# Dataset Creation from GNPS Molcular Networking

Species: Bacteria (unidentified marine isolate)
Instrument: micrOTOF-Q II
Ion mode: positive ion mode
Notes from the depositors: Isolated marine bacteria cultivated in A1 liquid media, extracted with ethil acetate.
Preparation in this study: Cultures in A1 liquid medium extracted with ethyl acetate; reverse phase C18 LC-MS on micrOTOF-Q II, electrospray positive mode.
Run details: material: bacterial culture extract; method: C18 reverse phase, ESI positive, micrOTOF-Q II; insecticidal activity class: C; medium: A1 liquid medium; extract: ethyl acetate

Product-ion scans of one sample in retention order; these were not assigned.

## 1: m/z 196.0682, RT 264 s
DOMINANT (>50%):
94.037, 108.042, 121.048, 122.056, 196.066
MAJOR (20-50%):
96.054, 105.038, 106.042, 119.030, 123.066, 133.056
MINOR (5-20%):
93.048, 95.045, 97.045, 98.056, 107.052, 108.114, 109.056, 109.846, 111.063, 112.031, 124.066, 135.081, 135.978, 137.075, 138.006, 140.020, 149.913, 151.021, 180.981
TRACE (<5%):
96.874, 111.139, 182.846

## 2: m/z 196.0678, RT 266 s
DOMINANT (>50%):
94.041, 108.050, 109.048, 196.068
MAJOR (20-50%):
95.045, 96.052, 106.031, 115.055, 120.031, 121.056, 122.054, 123.060, 125.066, 136.059, 181.040
MINOR (5-20%):
92.048, 93.013, 97.041, 100.070, 104.044, 110.083, 117.051, 124.075, 131.048, 139.020, 143.055, 148.042
TRACE (<5%):
98.927, 133.062, 134.039, 151.046

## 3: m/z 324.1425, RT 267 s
DOMINANT (>50%):
324.145
MINOR (5-20%):
94.087, 95.054, 103.054, 105.030, 109.063, 110.062, 111.060, 118.063, 131.060, 138.053, 142.066, 144.088, 147.073, 272.084, 275.110, 280.032, 292.104, 307.090, 308.065, 319.067, 322.174
TRACE (<5%):
92.046, 104.053, 107.092, 115.049, 123.115, 130.068, 198.059, 256.048, 277.173, 278.108, 281.156, 293.131, 296.137, 310.103

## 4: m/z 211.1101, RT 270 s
DOMINANT (>50%):
105.065, 115.057, 120.074, 121.070, 146.055
MAJOR (20-50%):
89.070, 94.057, 96.076, 97.008, 98.001, 102.065, 106.059, 107.052, 108.054, 110.061, 110.983, 111.029, 113.101, 114.104, 116.059, 118.064, 122.092, 130.101, 133.070, 137.106, 139.054, 140.047, 164.063, 183.081, 194.130, 197.085
MINOR (5-20%):
93.055, 107.994, 139.122, 141.080, 173.938

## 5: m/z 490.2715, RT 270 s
DOMINANT (>50%):
154.086, 263.105
MAJOR (20-50%):
110.061, 123.075, 258.149, 262.055, 292.110, 307.067, 312.152, 388.128, 412.141, 472.118
MINOR (5-20%):
96.078, 100.084, 105.057, 118.082, 119.051, 120.045, 122.072, 126.089, 135.044, 136.067, 175.099, 201.058, 260.181, 281.103, 285.134, 296.160, 321.046, 346.222, 361.096, 365.119, 378.035, 403.990, 412.466, 488.223

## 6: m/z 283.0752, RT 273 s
DOMINANT (>50%):
110.071, 283.072
MAJOR (20-50%):
103.058, 109.072, 120.078, 122.069, 123.081, 265.075, 268.090
MINOR (5-20%):
92.056, 93.035, 96.037, 101.002, 104.043, 106.028, 107.049, 108.046, 111.034, 112.020, 119.068, 121.023, 124.082, 125.059, 130.053, 131.061, 134.053, 154.980, 155.074, 159.062, 254.124, 255.154, 263.100, 266.161, 267.115, 278.121, 281.106

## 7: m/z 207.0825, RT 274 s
DOMINANT (>50%):
123.030, 192.058
MAJOR (20-50%):
207.082
MINOR (5-20%):
106.008, 107.012, 108.021, 119.037, 124.036, 135.051, 151.027, 193.055, 194.049
TRACE (<5%):
94.030, 95.033, 120.042, 121.043, 122.028, 136.052, 147.037, 149.044, 152.034, 164.055, 166.050, 176.042, 190.049

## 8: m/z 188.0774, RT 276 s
DOMINANT (>50%):
97.006, 106.066, 107.072, 138.036
MAJOR (20-50%):
99.021, 139.043, 140.055, 170.063
MINOR (5-20%):
94.062, 101.020, 108.072, 112.027, 113.029, 118.061, 128.070, 146.057, 152.049, 171.061
TRACE (<5%):
96.072, 98.015, 100.024, 100.083, 102.044, 105.037, 109.006, 110.026, 111.038, 114.047, 117.064, 130.052, 141.050, 153.094, 156.091, 157.116, 158.117, 172.053

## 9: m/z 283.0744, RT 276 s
DOMINANT (>50%):
110.074, 118.060, 123.076
MAJOR (20-50%):
103.051, 109.076, 120.084, 122.068, 265.053, 268.094
MINOR (5-20%):
91.053, 95.067, 97.006, 99.032, 105.065, 107.017, 108.063, 117.050, 121.042, 124.082, 130.059, 133.040, 153.969, 158.060, 163.015, 257.157, 263.120, 266.070, 267.036, 274.040, 281.113, 281.244
TRACE (<5%):
93.035, 212.116, 280.132

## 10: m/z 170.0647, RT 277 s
DOMINANT (>50%):
97.014, 108.057, 110.053, 125.094
MAJOR (20-50%):
98.054, 106.070, 107.071, 109.048, 112.039, 118.051, 154.066, 170.068
MINOR (5-20%):
107.947

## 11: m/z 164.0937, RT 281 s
DOMINANT (>50%):
103.053, 105.067
MAJOR (20-50%):
93.050, 104.058, 107.053, 164.090
MINOR (5-20%):
108.067
TRACE (<5%):
95.040

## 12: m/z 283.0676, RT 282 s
DOMINANT (>50%):
122.071, 123.077
MAJOR (20-50%):
265.063
MINOR (5-20%):
93.045, 94.026, 95.058, 96.057, 103.055, 105.069, 106.058, 109.071, 110.064, 111.030, 111.074, 118.061, 120.089, 124.088, 135.026, 143.999, 145.088, 166.038, 181.823, 204.055, 229.053, 249.032, 252.159, 266.134, 267.118, 281.097
TRACE (<5%):
97.071, 121.047, 131.071, 137.031, 149.976, 257.192, 266.073

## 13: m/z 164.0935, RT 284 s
DOMINANT (>50%):
105.070
MAJOR (20-50%):
96.053, 97.026, 99.066, 106.072, 118.070, 121.052, 122.050, 129.075, 134.056, 151.030
MINOR (5-20%):
92.043, 103.054, 134.991, 150.086

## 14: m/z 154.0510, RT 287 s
DOMINANT (>50%):
108.042, 136.037
MAJOR (20-50%):
109.047
MINOR (5-20%):
95.054, 107.049, 123.037, 138.037
TRACE (<5%):
114.922, 137.037

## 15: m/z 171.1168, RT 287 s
DOMINANT (>50%):
98.089, 99.021, 105.065, 113.033
MAJOR (20-50%):
102.037, 107.048, 139.049, 141.036

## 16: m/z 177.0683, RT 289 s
DOMINANT (>50%):
177.067
MAJOR (20-50%):
106.027, 108.050, 132.044, 134.058, 136.040
MINOR (5-20%):
80.039, 104.050, 105.033, 109.073, 116.050, 117.041, 121.078, 133.075, 135.091, 160.043
TRACE (<5%):
91.050, 92.047, 93.056, 94.067, 95.056, 97.073, 102.028, 103.039, 107.050, 107.936, 110.085, 111.042, 111.116, 114.017, 114.087, 118.034, 119.021, 124.096, 128.051, 149.121

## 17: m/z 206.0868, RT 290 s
DOMINANT (>50%):
123.030
MAJOR (20-50%):
107.013, 192.053
MINOR (5-20%):
104.037, 106.007, 108.019, 117.056, 118.069, 119.034, 120.043, 124.034, 151.031, 194.042
TRACE (<5%):
91.035, 93.053, 95.032, 102.026, 103.050, 105.026, 115.048, 116.049, 121.038, 122.028, 134.057, 135.054, 136.056, 146.061, 147.055, 148.049, 150.039, 164.042, 166.056, 170.061, 176.026, 177.040, 193.053

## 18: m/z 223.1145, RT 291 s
DOMINANT (>50%):
115.053, 116.053, 117.056, 118.064, 146.058
MAJOR (20-50%):
91.051, 106.031, 107.042, 120.046, 128.048, 188.074
MINOR (5-20%):
93.057, 101.036, 103.051, 104.051, 105.060, 108.048, 109.053, 119.060, 122.055, 129.042, 130.060, 131.070, 132.060, 133.054, 134.095, 136.043, 140.047, 141.064, 142.062, 145.072, 148.040, 160.065, 162.061, 163.062, 170.065

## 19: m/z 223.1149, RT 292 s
DOMINANT (>50%):
115.054, 116.052, 117.057, 118.064
MAJOR (20-50%):
91.048, 106.032, 128.050, 129.044, 146.061, 188.072
MINOR (5-20%):
89.031, 101.054, 102.035, 103.051, 104.046, 105.059, 107.046, 108.057, 111.044, 119.061, 120.047, 121.052, 130.061, 131.058, 132.056, 134.068, 136.041, 144.050, 145.063, 147.064, 149.048, 162.077, 164.071, 206.084
TRACE (<5%):
127.045, 135.035

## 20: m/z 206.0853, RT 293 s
DOMINANT (>50%):
123.030
MAJOR (20-50%):
117.061, 118.062, 192.054
MINOR (5-20%):
89.035, 91.046, 93.044, 103.055, 105.064, 106.009, 106.072, 107.015, 108.021, 109.060, 115.052, 116.056, 119.037, 120.044, 122.022, 122.092, 128.049, 129.041, 130.062, 133.072, 146.093, 149.049, 150.067, 151.027, 188.069
TRACE (<5%):
102.040, 108.077, 121.039, 124.031, 132.076, 176.036, 194.082

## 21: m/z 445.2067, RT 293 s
DOMINANT (>50%):
134.093, 146.062, 188.071, 206.080
MAJOR (20-50%):
106.030, 115.054, 117.069, 118.067, 132.081, 136.039, 147.059, 160.074, 170.062, 223.113
MINOR (5-20%):
91.053, 97.027, 105.062, 107.033, 108.042, 119.055, 120.047, 128.043, 131.059, 135.097, 142.079, 143.051, 148.038, 150.093, 162.084, 163.061, 164.065, 178.049, 224.101, 277.132, 426.192
TRACE (<5%):
402.086

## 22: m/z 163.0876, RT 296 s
DOMINANT (>50%):
103.049, 104.044, 117.060
MAJOR (20-50%):
89.030, 93.055, 105.059, 106.044, 108.075, 116.047, 146.056
MINOR (5-20%):
95.978, 125.877, 134.917, 139.932

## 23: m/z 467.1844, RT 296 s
DOMINANT (>50%):
130.038, 245.077
MAJOR (20-50%):
125.082, 146.104, 248.042, 255.118, 265.116, 281.139, 305.080, 333.143, 362.118, 426.167, 432.068, 449.202, 450.157, 465.194
MINOR (5-20%):
95.084, 115.056, 121.057, 186.107, 253.045, 254.106, 259.079, 261.100, 263.970, 268.147, 289.233, 316.116, 319.103, 361.025, 379.138, 380.121, 394.149, 402.077, 422.144, 440.854

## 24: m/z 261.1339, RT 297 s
DOMINANT (>50%):
261.132
MAJOR (20-50%):
110.060
MINOR (5-20%):
95.077, 97.030, 98.051, 100.072, 104.040, 105.066, 107.065, 108.073, 112.023, 113.027, 115.052, 117.057, 121.066, 122.084, 123.078, 126.037, 133.043, 140.048, 145.072, 146.076, 150.086, 259.150
TRACE (<5%):
57.019, 92.915, 94.124, 99.004, 116.044, 122.964, 124.081, 130.066, 135.088, 258.926

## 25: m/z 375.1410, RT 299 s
DOMINANT (>50%):
136.033, 300.083, 315.112, 329.123, 342.085, 343.095
MAJOR (20-50%):
93.060, 95.055, 103.040, 107.066, 132.076, 137.069, 144.048, 145.079, 146.065, 261.119, 261.987, 272.986, 275.037, 277.022, 277.117, 285.993, 287.101, 289.077, 290.095, 293.977, 294.085, 304.034, 305.214, 306.121, 316.025, 338.143, 357.172, 359.140, 359.273, 373.170

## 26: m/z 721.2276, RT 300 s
DOMINANT (>50%):
436.083, 497.125, 499.125, 500.134
MAJOR (20-50%):
277.031, 318.053, 365.002, 407.047, 453.078, 454.091, 498.119, 501.133, 675.181
MINOR (5-20%):
260.016, 278.031, 294.023, 295.045, 324.027, 327.064, 339.026, 365.101, 366.011, 382.029, 383.010, 384.022, 395.144, 398.142, 416.080, 421.072, 428.079, 435.080, 451.082, 452.094, 455.086, 481.101, 504.528

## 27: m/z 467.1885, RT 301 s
DOMINANT (>50%):
130.044, 245.093, 286.111, 465.222
MAJOR (20-50%):
96.037, 97.027, 100.070, 107.048, 108.053, 123.070, 135.039, 140.073, 151.086, 160.075, 189.955, 223.108, 259.088, 260.088, 272.110, 279.087, 287.052, 294.096, 305.100, 317.004, 321.098, 333.116, 342.154, 344.084, 345.087, 352.154, 364.120, 394.032, 434.209, 449.068, 451.139, 453.279

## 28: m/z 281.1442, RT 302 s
DOMINANT (>50%):
123.076, 147.088, 263.103, 265.146
MAJOR (20-50%):
91.046, 104.045, 107.084, 109.023, 116.056, 120.039, 122.083, 124.074, 131.065, 132.063, 136.073, 163.987, 166.041, 194.049, 200.013, 220.094, 236.105, 261.081, 266.067, 276.848, 279.095, 279.150
MINOR (5-20%):
101.004, 105.061, 108.135, 264.102

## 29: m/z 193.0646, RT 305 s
DOMINANT (>50%):
108.019
MAJOR (20-50%):
123.031
MINOR (5-20%):
93.041, 94.064, 95.029, 103.058, 104.034, 106.049, 107.043, 109.022, 118.062, 119.020, 120.071, 124.036, 126.031, 134.088, 139.068, 146.056, 148.102, 149.112, 150.050, 178.041, 180.019
TRACE (<5%):
92.019, 105.060, 113.007, 115.054, 116.048, 131.081, 132.068, 133.019, 135.021, 136.100, 140.049, 162.011, 183.851

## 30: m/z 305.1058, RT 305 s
DOMINANT (>50%):
277.117, 305.106
MINOR (5-20%):
110.069, 122.068, 123.086, 124.075, 278.119, 303.132
TRACE (<5%):
96.065, 97.004, 100.070, 103.051, 105.053, 107.053, 108.047, 111.024, 115.055, 119.064, 124.986, 128.107, 130.069, 134.055, 137.079, 138.035, 146.062, 259.136, 260.130, 261.103, 270.064, 272.130, 273.079, 273.184, 285.125, 287.109, 288.116, 289.106

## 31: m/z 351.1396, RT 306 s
DOMINANT (>50%):
319.112
MAJOR (20-50%):
119.958, 128.025, 134.083, 147.098, 148.101, 271.033, 286.119, 289.050, 331.159, 332.101, 334.132, 335.279, 337.141
MINOR (5-20%):
94.061, 105.073, 107.060, 115.030, 123.077, 127.107, 136.057, 146.142, 158.023, 177.146, 244.050, 267.996, 279.133, 285.112, 289.261, 291.131, 291.795, 311.120, 321.141, 323.038, 335.143, 349.152

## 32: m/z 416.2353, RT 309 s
DOMINANT (>50%):
416.239
MINOR (5-20%):
110.060, 172.110, 178.039, 193.061
TRACE (<5%):
100.074, 106.036, 108.100, 109.073, 111.057, 116.059, 118.075, 123.062, 126.083, 127.115, 134.119, 148.054, 151.066, 154.101, 179.025, 180.065, 188.089, 223.115, 245.143, 268.092, 275.983, 277.117, 282.167, 289.172, 295.041, 296.178, 342.146, 359.088, 398.238, 400.133, 414.149

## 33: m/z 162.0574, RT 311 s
DOMINANT (>50%):
102.036, 105.073, 162.054
MAJOR (20-50%):
89.038, 93.027, 102.082, 104.053, 106.060, 116.053, 118.058
MINOR (5-20%):
68.092, 144.143, 147.900

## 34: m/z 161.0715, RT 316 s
DOMINANT (>50%):
120.043, 161.073
MAJOR (20-50%):
92.046
MINOR (5-20%):
104.042, 116.047, 118.063, 121.051, 136.038, 144.043
TRACE (<5%):
89.043, 90.035, 93.044, 102.035, 106.066, 108.042, 114.091, 115.071, 117.056, 130.037, 137.066

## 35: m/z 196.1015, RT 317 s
DOMINANT (>50%):
122.059
MINOR (5-20%):
89.038, 93.057, 94.064, 95.034, 96.042, 104.040, 106.079, 107.059, 108.073, 112.036, 117.054, 118.057, 119.027, 120.039, 121.076, 123.062, 134.066, 147.067, 164.073
TRACE (<5%):
59.950, 101.073, 103.005, 110.092, 111.067, 113.039, 119.962, 133.047

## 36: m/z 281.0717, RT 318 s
DOMINANT (>50%):
123.072, 263.072
MAJOR (20-50%):
91.055, 106.029, 107.064, 264.124
MINOR (5-20%):
108.027, 114.027, 117.068, 120.057, 121.093, 124.066, 146.062, 150.022, 192.089, 215.842, 261.088, 261.997, 264.837, 265.044, 265.141, 266.085, 279.109
TRACE (<5%):
96.857, 109.016, 252.277

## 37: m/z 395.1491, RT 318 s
DOMINANT (>50%):
263.109
MINOR (5-20%):
147.093, 264.117, 265.118, 393.208
TRACE (<5%):
103.048, 106.066, 108.071, 114.091, 120.049, 130.065, 131.064, 132.061, 133.066, 139.079, 146.117, 148.027, 148.089, 161.075, 252.093, 261.089, 277.118, 280.073, 281.111, 288.084, 289.124, 296.079, 302.108, 306.053, 315.205, 319.135, 333.161, 361.040, 363.109, 377.126

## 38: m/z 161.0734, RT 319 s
DOMINANT (>50%):
120.043, 161.072
MAJOR (20-50%):
92.046
MINOR (5-20%):
116.049, 118.069, 121.045, 144.044
TRACE (<5%):
93.048, 102.025, 106.064, 108.041, 119.062

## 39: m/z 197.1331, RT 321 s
DOMINANT (>50%):
107.071, 112.035, 122.059
MAJOR (20-50%):
91.053, 93.050, 94.063, 96.046, 97.060, 98.071, 102.049, 103.059, 106.076, 109.062, 110.053, 111.049, 112.969, 117.054, 119.057, 120.045, 121.084, 127.052, 132.063, 136.073, 137.137, 145.072, 149.091, 150.054, 153.134
MINOR (5-20%):
108.080, 114.099, 135.085

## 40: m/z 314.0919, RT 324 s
DOMINANT (>50%):
134.044
MAJOR (20-50%):
107.035, 109.057, 161.081, 182.051, 312.123
MINOR (5-20%):
96.075, 100.931, 102.027, 103.035, 106.058, 108.057, 110.053, 118.062, 120.040, 124.066, 125.005, 135.075, 140.026, 151.012, 152.057, 183.046, 186.017, 193.011, 263.080, 268.098, 271.033, 271.997, 278.120, 282.106, 294.151, 295.153, 296.072, 298.103, 298.223, 299.094
